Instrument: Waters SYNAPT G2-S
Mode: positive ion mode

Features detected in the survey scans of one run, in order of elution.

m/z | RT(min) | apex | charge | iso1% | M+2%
325.208 | 11.39 | 2.6e2 | - | - | -
229.047 | 11.39 | 4.0e2 | - | - | -
301.669 | 11.40 | 2.6e2 | - | - | -
274.177 | 11.40 | 3.3e2 | - | - | -
129.101 | 11.41 | 2.5e2 | - | - | -
447.263 | 11.43 | 2.8e2 | - | - | -
514.286 | 11.45 | 4.3e2 | - | - | -
558.315 | 11.45 | 2.7e2 | - | - | -
308.707 | 11.47 | 2.9e2 | - | - | -
175.623 | 11.48 | 3.1e2 | - | - | -
427.234 | 11.48 | 2.6e2 | - | - | -
324.201 | 11.52 | 3.1e2 | - | - | -
342.719 | 11.52 | 3.5e2 | - | - | -
139.122 | 11.52 | 4.2e2 | - | - | -
170.126 | 11.53 | 3.8e2 | - | - | -
171.111 | 11.53 | 2.7e2 | - | - | -
343.217 | 11.53 | 2.5e2 | - | - | -
205.160 | 11.53 | 3.0e2 | - | - | -
313.121 | 11.53 | 3.1e2 | - | - | -
448.255 | 11.53 | 2.6e2 | - | - | -
244.639 | 11.54 | 3.2e2 | - | - | -
175.625 | 11.54 | 4.3e2 | - | - | -
342.716 | 11.55 | 3.3e2 | - | - | -
581.326 | 11.56 | 2.9e2 | - | - | -
492.276 | 11.57 | 3.0e2 | - | - | -
171.147 | 11.57 | 3.5e2 | - | - | -
514.291 | 11.58 | 4.4e2 | - | - | -
274.179 | 11.58 | 3.0e2 | - | - | -
111.091 | 11.59 | 4.1e2 | - | - | -
514.287 | 11.59 | 5.0e2 | - | - | -
205.159 | 11.60 | 3.6e2 | - | - | -
513.304 | 11.61 | 5.1e2 | 1 | 31 | -
229.047 | 11.61 | 3.3e2 | - | - | -
291.132 | 11.62 | 3.8e2 | - | - | -
325.208 | 11.63 | 2.8e2 | - | - | -
175.623 | 11.63 | 4.0e2 | - | - | -
514.293 | 11.63 | 3.8e2 | 1 | 44 | -
503.274 | 11.64 | 2.6e2 | - | - | -
301.676 | 11.65 | 3.9e2 | - | - | -
513.307 | 11.66 | 2.8e2 | - | - | -
448.248 | 11.66 | 4.4e2 | - | - | -
275.046 | 11.66 | 3.6e2 | - | - | -
365.223 | 11.66 | 3.1e2 | - | - | -
59.060 | 11.66 | 2.7e2 | - | - | -
447.264 | 11.66 | 3.0e2 | - | - | -
170.127 | 11.67 | 4.0e2 | - | - | -
279.088 | 11.67 | 2.8e2 | - | - | -
171.147 | 11.68 | 4.4e2 | - | - | -
275.044 | 11.69 | 4.6e2 | - | - | -
342.715 | 11.69 | 2.9e2 | - | - | -
301.671 | 11.70 | 3.3e2 | - | - | -
244.641 | 11.73 | 3.5e2 | - | - | -
492.275 | 11.74 | 3.2e2 | - | - | -
301.673 | 11.76 | 3.2e2 | - | - | -
309.208 | 11.76 | 3.0e2 | - | - | -
448.250 | 11.77 | 4.0e2 | - | - | -
205.160 | 11.77 | 3.6e2 | - | - | -
275.042 | 11.77 | 3.4e2 | - | - | -
514.298 | 11.77 | 4.9e2 | - | - | -
229.048 | 11.77 | 3.7e2 | - | - | -
342.718 | 11.78 | 3.9e2 | - | - | -
324.202 | 11.78 | 3.4e2 | - | - | -
514.287 | 11.79 | 4.5e2 | - | - | -
171.112 | 11.79 | 3.6e2 | - | - | -
139.122 | 11.80 | 3.1e2 | - | - | -
514.279 | 11.80 | 2.8e2 | - | - | -
447.260 | 11.80 | 2.6e2 | - | - | -
512.276 | 11.81 | 2.5e2 | - | - | -
291.138 | 11.81 | 2.7e2 | - | - | -
343.222 | 11.82 | 3.4e2 | - | - | -
513.300 | 11.83 | 3.9e2 | - | - | -
158.995 | 11.83 | 2.8e2 | - | - | -
514.287 | 11.84 | 4.2e2 | - | - | -
448.252 | 11.84 | 3.2e2 | - | - | -
492.275 | 11.84 | 2.9e2 | - | - | -
205.161 | 11.85 | 3.2e2 | - | - | -
98.976 | 11.86 | 3.9e2 | - | - | -
514.297 | 11.86 | 2.9e2 | - | - | -
364.728 | 11.88 | 2.6e2 | - | - | -
447.266 | 11.89 | 2.9e2 | - | - | -
513.303 | 11.89 | 4.8e2 | - | - | -
325.205 | 11.90 | 3.4e2 | - | - | -
171.148 | 11.90 | 3.4e2 | - | - | -
111.091 | 11.90 | 4.4e2 | - | - | -
205.159 | 11.90 | 3.2e2 | - | - | -
175.624 | 11.91 | 3.5e2 | - | - | -
308.705 | 11.95 | 4.4e2 | - | - | -
492.276 | 11.95 | 2.9e2 | - | - | -
309.205 | 11.96 | 2.6e2 | - | - | -
170.127 | 11.97 | 4.3e2 | - | - | -
513.302 | 11.97 | 4.4e2 | - | - | -
205.159 | 11.97 | 3.5e2 | - | - | -
548.238 | 11.97 | 3.6e2 | - | - | -
171.147 | 11.98 | 2.9e2 | - | - | -
514.284 | 11.99 | 4.9e2 | - | - | -
513.301 | 11.99 | 4.1e2 | 1 | 54 | -
324.203 | 11.99 | 2.8e2 | - | - | -
447.267 | 12.00 | 3.0e2 | - | - | -
448.248 | 12.01 | 3.6e2 | - | - | -
342.717 | 12.01 | 3.3e2 | - | - | -
139.122 | 12.01 | 3.2e2 | - | - | -
492.271 | 12.02 | 2.8e2 | - | - | -
581.328 | 12.02 | 3.6e2 | - | - | -
150.112 | 12.03 | 3.4e2 | - | - | -
111.091 | 12.04 | 4.3e2 | - | - | -
308.705 | 12.04 | 4.0e2 | - | - | -
514.285 | 12.04 | 4.0e2 | - | - | -
309.205 | 12.06 | 3.1e2 | - | - | -
448.249 | 12.06 | 3.3e2 | - | - | -
477.261 | 12.06 | 2.8e2 | - | - | -
343.217 | 12.07 | 3.3e2 | - | - | -
175.625 | 12.07 | 4.1e2 | - | - | -
513.304 | 12.07 | 3.8e2 | - | - | -
171.147 | 12.08 | 3.3e2 | - | - | -
514.292 | 12.08 | 3.7e2 | - | - | -
129.101 | 12.08 | 2.6e2 | - | - | -
448.245 | 12.09 | 3.3e2 | - | - | -
279.089 | 12.11 | 3.0e2 | - | - | -
513.305 | 12.11 | 4.6e2 | - | - | -
175.623 | 12.11 | 2.9e2 | - | - | -
402.729 | 12.11 | 2.5e2 | 2 | 54 | -
309.204 | 12.12 | 3.0e2 | - | - | -
514.291 | 12.12 | 3.5e2 | 1 | 28 | -
513.299 | 12.12 | 2.8e2 | - | - | -
129.101 | 12.13 | 3.1e2 | - | - | -
205.161 | 12.13 | 3.5e2 | - | - | -
331.712 | 12.14 | 4.2e2 | - | - | -
365.223 | 12.14 | 3.2e2 | - | - | -
548.239 | 12.14 | 2.9e2 | - | - | -
589.265 | 12.17 | 2.6e2 | - | - | -
513.304 | 12.17 | 4.4e2 | - | - | -
158.995 | 12.17 | 3.3e2 | - | - | -
308.707 | 12.17 | 3.8e2 | - | - | -
308.703 | 12.18 | 4.8e2 | - | - | -
170.127 | 12.18 | 4.6e2 | - | - | -
492.275 | 12.19 | 3.2e2 | - | - | -
332.212 | 12.19 | 2.7e2 | - | - | -
448.250 | 12.19 | 3.5e2 | - | - | -
581.329 | 12.21 | 3.8e2 | - | - | -
229.048 | 12.21 | 2.6e2 | - | - | -
139.123 | 12.22 | 2.7e2 | - | - | -
175.622 | 12.22 | 3.1e2 | - | - | -
308.704 | 12.22 | 3.7e2 | - | - | -
514.287 | 12.23 | 2.6e2 | - | - | -
342.717 | 12.24 | 3.3e2 | - | - | -
309.206 | 12.24 | 2.9e2 | - | - | -
194.115 | 12.25 | 2.6e2 | - | - | -
325.207 | 12.26 | 3.4e2 | - | - | -
175.623 | 12.26 | 3.9e2 | - | - | -
205.159 | 12.27 | 3.6e2 | - | - | -
158.995 | 12.27 | 2.8e2 | - | - | -
170.127 | 12.28 | 4.5e2 | - | - | -
447.264 | 12.28 | 4.1e2 | - | - | -
331.710 | 12.29 | 4.8e2 | - | - | -
279.088 | 12.30 | 3.5e2 | - | - | -
342.716 | 12.31 | 4.7e2 | 2 | 46 | -
448.247 | 12.31 | 4.1e2 | - | - | -
308.704 | 12.31 | 4.8e2 | - | - | -
170.127 | 12.32 | 4.4e2 | - | - | -
175.624 | 12.32 | 3.2e2 | 2 | 31 | -
301.671 | 12.34 | 2.9e2 | - | - | -
111.091 | 12.35 | 4.4e2 | - | - | -
492.271 | 12.35 | 3.1e2 | - | - | -
325.206 | 12.35 | 2.7e2 | - | - | -
548.236 | 12.36 | 2.8e2 | - | - | -
331.213 | 12.39 | 4.8e2 | - | - | -
514.286 | 12.40 | 4.0e2 | - | - | -
205.158 | 12.40 | 2.9e2 | - | - | -
129.102 | 12.40 | 2.8e2 | - | - | -
129.100 | 12.40 | 3.4e2 | - | - | -
308.703 | 12.41 | 3.9e2 | - | - | -
365.223 | 12.41 | 3.1e2 | - | - | -
447.260 | 12.42 | 3.8e2 | - | - | -
492.276 | 12.42 | 3.1e2 | - | - | -
158.995 | 12.42 | 3.0e2 | - | - | -
343.220 | 12.42 | 3.4e2 | - | - | -
581.328 | 12.42 | 3.2e2 | - | - | -
324.200 | 12.42 | 2.7e2 | - | - | -
342.717 | 12.43 | 4.2e2 | - | - | -
514.287 | 12.43 | 3.9e2 | - | - | -
325.207 | 12.43 | 3.2e2 | - | - | -
309.204 | 12.43 | 2.8e2 | - | - | -
205.160 | 12.44 | 4.5e2 | - | - | -
175.624 | 12.44 | 4.2e2 | - | - | -
59.060 | 12.45 | 2.9e2 | - | - | -
513.303 | 12.46 | 3.8e2 | - | - | -
308.702 | 12.46 | 3.6e2 | - | - | -
492.274 | 12.47 | 3.6e2 | - | - | -
448.251 | 12.47 | 3.4e2 | - | - | -
514.286 | 12.48 | 4.8e2 | - | - | -
558.310 | 12.48 | 2.6e2 | - | - | -
343.217 | 12.49 | 2.9e2 | - | - | -
215.976 | 12.49 | 3.1e2 | - | - | -
331.710 | 12.49 | 3.8e2 | - | - | -
492.275 | 12.52 | 3.2e2 | - | - | -
175.625 | 12.53 | 2.5e2 | - | - | -
331.714 | 12.53 | 2.6e2 | - | - | -
332.208 | 12.53 | 2.6e2 | - | - | -
205.160 | 12.54 | 4.2e2 | - | - | -
229.050 | 12.54 | 2.6e2 | - | - | -
343.219 | 12.54 | 3.4e2 | - | - | -
170.128 | 12.55 | 3.7e2 | - | - | -
308.704 | 12.55 | 4.2e2 | - | - | -
291.130 | 12.55 | 3.4e2 | - | - | -
158.995 | 12.56 | 2.9e2 | - | - | -
342.718 | 12.56 | 4.5e2 | - | - | -
514.286 | 12.56 | 3.3e2 | - | - | -
150.112 | 12.57 | 2.6e2 | - | - | -
205.162 | 12.57 | 2.7e2 | - | - | -
342.715 | 12.58 | 4.8e2 | - | - | -
279.091 | 12.58 | 3.0e2 | - | - | -
308.707 | 12.61 | 2.8e2 | - | - | -
171.147 | 12.62 | 4.5e2 | - | - | -
331.710 | 12.62 | 3.8e2 | - | - | -
514.293 | 12.64 | 3.0e2 | - | - | -
205.160 | 12.65 | 4.9e2 | 2 | 28 | -
139.122 | 12.65 | 2.7e2 | - | - | -
365.225 | 12.67 | 4.8e2 | - | - | -
331.711 | 12.68 | 3.8e2 | - | - | -
448.248 | 12.68 | 3.2e2 | - | - | -
111.091 | 12.69 | 4.8e2 | - | - | -
308.703 | 12.69 | 3.1e2 | - | - | -
342.722 | 12.69 | 2.9e2 | - | - | -
309.206 | 12.70 | 3.0e2 | - | - | -
175.623 | 12.70 | 3.7e2 | - | - | -
491.278 | 12.70 | 4.3e2 | - | - | -
492.276 | 12.71 | 2.6e2 | 1 | 42 | -
513.305 | 12.72 | 4.1e2 | - | - | -
343.219 | 12.72 | 2.8e2 | - | - | -
139.121 | 12.73 | 3.6e2 | - | - | -
279.089 | 12.73 | 3.7e2 | - | - | -
331.708 | 12.73 | 3.3e2 | - | - | -
514.285 | 12.73 | 2.6e2 | - | - | -
365.227 | 12.74 | 4.2e2 | - | - | -
170.128 | 12.74 | 3.5e2 | - | - | -
364.726 | 12.75 | 2.7e2 | - | - | -
342.717 | 12.76 | 4.4e2 | - | - | -
331.203 | 12.76 | 3.1e2 | - | - | -
309.207 | 12.76 | 2.6e2 | - | - | -
98.974 | 12.77 | 5.1e2 | - | - | -
513.301 | 12.78 | 4.2e2 | - | - | -
98.975 | 12.86 | 4.5e2 | - | - | -
158.994 | 12.87 | 3.1e2 | - | - | -
513.305 | 12.87 | 3.8e2 | - | - | -
342.718 | 12.87 | 4.8e2 | - | - | -
175.624 | 12.89 | 4.1e2 | - | - | -
175.622 | 12.90 | 3.6e2 | - | - | -
402.726 | 12.91 | 3.2e2 | - | - | -
343.219 | 12.92 | 2.8e2 | - | - | -
492.273 | 12.92 | 4.1e2 | - | - | -
129.101 | 12.92 | 2.6e2 | - | - | -
448.251 | 12.95 | 3.9e2 | 1 | 28 | -
308.705 | 12.96 | 3.2e2 | - | - | -
581.328 | 12.96 | 2.9e2 | - | - | -
111.093 | 12.97 | 2.8e2 | - | - | -
205.159 | 12.97 | 2.7e2 | - | - | -
513.305 | 12.97 | 4.9e2 | - | - | -
514.286 | 12.97 | 2.9e2 | - | - | -
129.102 | 12.98 | 3.4e2 | - | - | -
279.089 | 12.99 | 3.0e2 | - | - | -
171.147 | 13.01 | 4.0e2 | - | - | -
175.624 | 13.01 | 3.6e2 | - | - | -
205.162 | 13.01 | 3.9e2 | - | - | -
229.047 | 13.02 | 2.7e2 | - | - | -
205.159 | 13.02 | 3.4e2 | - | - | -
365.222 | 13.02 | 3.1e2 | - | - | -
342.718 | 13.02 | 4.8e2 | - | - | -
98.975 | 13.03 | 4.4e2 | - | - | -
448.247 | 13.06 | 3.7e2 | - | - | -
331.714 | 13.08 | 3.3e2 | - | - | -
279.089 | 13.11 | 2.9e2 | - | - | -
205.160 | 13.13 | 3.9e2 | - | - | -
342.714 | 13.14 | 2.8e2 | - | - | -
229.049 | 13.14 | 2.7e2 | - | - | -
170.127 | 13.15 | 3.9e2 | - | - | -
279.089 | 13.16 | 2.7e2 | - | - | -
491.264 | 13.17 | 2.9e2 | - | - | -
447.253 | 13.18 | 2.8e2 | - | - | -
446.259 | 13.18 | 3.5e2 | - | - | -
205.160 | 13.19 | 3.4e2 | - | - | -
291.131 | 13.20 | 3.0e2 | - | - | -
446.264 | 13.23 | 4.1e2 | - | - | -
447.240 | 13.23 | 3.3e2 | - | - | -
308.705 | 13.24 | 2.9e2 | - | - | -
111.091 | 13.28 | 4.8e2 | - | - | -
342.718 | 13.28 | 5.0e2 | - | - | -
274.176 | 13.28 | 2.9e2 | - | - | -
365.227 | 13.29 | 2.5e2 | - | - | -
448.250 | 13.29 | 2.8e2 | - | - | -
291.132 | 13.30 | 3.2e2 | - | - | -
170.127 | 13.30 | 4.0e2 | - | - | -
514.287 | 13.31 | 2.8e2 | - | - | -
171.147 | 13.31 | 3.2e2 | - | - | -
343.219 | 13.31 | 3.0e2 | - | - | -
309.206 | 13.32 | 3.7e2 | - | - | -
171.150 | 13.32 | 3.2e2 | - | - | -
139.121 | 13.33 | 3.2e2 | - | - | -
364.729 | 13.33 | 4.3e2 | - | - | -
129.102 | 13.33 | 3.0e2 | - | - | -
205.159 | 13.35 | 4.6e2 | - | - | -
279.091 | 13.36 | 2.7e2 | - | - | -
158.994 | 13.36 | 4.1e2 | - | - | -
514.294 | 13.36 | 2.7e2 | - | - | -
308.707 | 13.36 | 2.9e2 | - | - | -
284.328 | 13.36 | 2.7e2 | - | - | -
170.127 | 13.37 | 4.1e2 | - | - | -
291.136 | 13.37 | 3.0e2 | - | - | -
250.215 | 13.38 | 2.8e2 | - | - | -
229.045 | 13.39 | 2.8e2 | - | - | -
139.123 | 13.39 | 2.6e2 | - | - | -
175.623 | 13.40 | 3.9e2 | - | - | -
308.703 | 13.41 | 3.0e2 | - | - | -
279.090 | 13.42 | 3.6e2 | - | - | -
343.220 | 13.42 | 3.6e2 | - | - | -
513.302 | 13.42 | 3.1e2 | - | - | -
446.263 | 13.43 | 4.6e2 | - | - | -
308.705 | 13.43 | 2.9e2 | - | - | -
448.249 | 13.44 | 3.1e2 | - | - | -
342.723 | 13.46 | 3.1e2 | - | - | -
364.731 | 13.46 | 2.8e2 | - | - | -
448.248 | 13.47 | 3.8e2 | - | - | -
175.624 | 13.50 | 3.9e2 | - | - | -
308.704 | 13.51 | 3.9e2 | - | - | -
171.147 | 13.53 | 4.7e2 | - | - | -
446.263 | 13.54 | 4.2e2 | - | - | -
545.331 | 13.54 | 2.7e2 | - | - | -
342.720 | 13.55 | 2.5e2 | - | - | -
205.159 | 13.55 | 3.7e2 | - | - | -
291.131 | 13.56 | 4.8e2 | - | - | -
170.127 | 13.58 | 4.3e2 | - | - | -
279.091 | 13.58 | 2.6e2 | - | - | -
308.705 | 13.59 | 2.8e2 | - | - | -
229.048 | 13.60 | 2.6e2 | - | - | -
560.329 | 13.60 | 2.7e2 | - | - | -
279.090 | 13.62 | 2.9e2 | - | - | -
175.623 | 13.62 | 3.6e2 | - | - | -
171.147 | 13.64 | 4.1e2 | - | - | -
342.717 | 13.64 | 4.6e2 | - | - | -
342.714 | 13.67 | 3.5e2 | - | - | -
205.159 | 13.68 | 4.5e2 | - | - | -
158.995 | 13.68 | 3.5e2 | - | - | -
59.061 | 13.68 | 2.7e2 | - | - | -
140.001 | 13.73 | 3.8e2 | - | - | -
491.280 | 13.74 | 3.9e2 | - | - | -
343.217 | 13.74 | 2.7e2 | - | - | -
343.224 | 13.75 | 2.7e2 | - | - | -
170.127 | 13.78 | 4.7e2 | - | - | -
205.160 | 13.78 | 4.2e2 | - | - | -
59.061 | 13.79 | 3.1e2 | - | - | -
365.224 | 13.79 | 4.5e2 | - | - | -
175.623 | 13.79 | 3.4e2 | - | - | -
308.704 | 13.80 | 3.8e2 | - | - | -
448.249 | 13.80 | 3.5e2 | - | - | -
205.163 | 13.81 | 2.6e2 | - | - | -
139.121 | 13.81 | 2.8e2 | - | - | -
158.995 | 13.81 | 3.0e2 | - | - | -
364.730 | 13.82 | 2.5e2 | - | - | -
140.001 | 13.83 | 2.7e2 | - | - | -
492.275 | 13.86 | 3.1e2 | 1 | 34 | -
448.252 | 13.87 | 2.7e2 | - | - | -
446.258 | 13.87 | 3.2e2 | - | - | -
343.218 | 13.87 | 2.8e2 | - | - | -
342.722 | 13.88 | 2.8e2 | - | - | -
284.328 | 13.90 | 4.1e2 | - | - | -
291.131 | 13.90 | 3.9e2 | - | - | -
545.327 | 13.91 | 2.6e2 | - | - | -
477.256 | 13.94 | 2.6e2 | - | - | -
129.101 | 13.94 | 3.4e2 | - | - | -
365.221 | 13.95 | 3.6e2 | - | - | -
386.743 | 13.97 | 2.9e2 | - | - | -
158.995 | 13.98 | 3.5e2 | - | - | -
205.160 | 13.99 | 4.4e2 | - | - | -
139.123 | 13.99 | 2.9e2 | - | - | -
492.274 | 13.99 | 3.4e2 | - | - | -
343.220 | 13.99 | 3.1e2 | - | - | -
446.267 | 14.00 | 4.0e2 | - | - | -
175.624 | 14.01 | 4.4e2 | - | - | -
331.214 | 14.01 | 4.3e2 | - | - | -
212.198 | 14.02 | 3.6e2 | - | - | -
492.273 | 14.02 | 3.1e2 | - | - | -
399.155 | 14.02 | 2.6e2 | - | - | -
377.175 | 14.03 | 4.0e2 | - | - | -
229.048 | 14.03 | 2.9e2 | - | - | -
402.729 | 14.03 | 2.6e2 | - | - | -
386.745 | 14.05 | 2.6e2 | - | - | -
158.995 | 14.05 | 3.2e2 | - | - | -
331.709 | 14.06 | 2.6e2 | - | - | -
170.126 | 14.06 | 4.4e2 | - | - | -
171.112 | 14.07 | 2.7e2 | - | - | -
446.262 | 14.09 | 5.1e2 | - | - | -
279.089 | 14.09 | 3.3e2 | - | - | -
448.249 | 14.09 | 2.8e2 | - | - | -
343.219 | 14.09 | 2.6e2 | - | - | -
229.048 | 14.10 | 2.6e2 | - | - | -
342.717 | 14.11 | 5.0e2 | - | - | -
325.209 | 14.11 | 4.2e2 | - | - | -
329.246 | 14.11 | 3.6e2 | - | - | -
170.127 | 14.12 | 4.4e2 | - | - | -
140.001 | 14.13 | 3.2e2 | - | - | -
284.328 | 14.14 | 3.4e2 | - | - | -
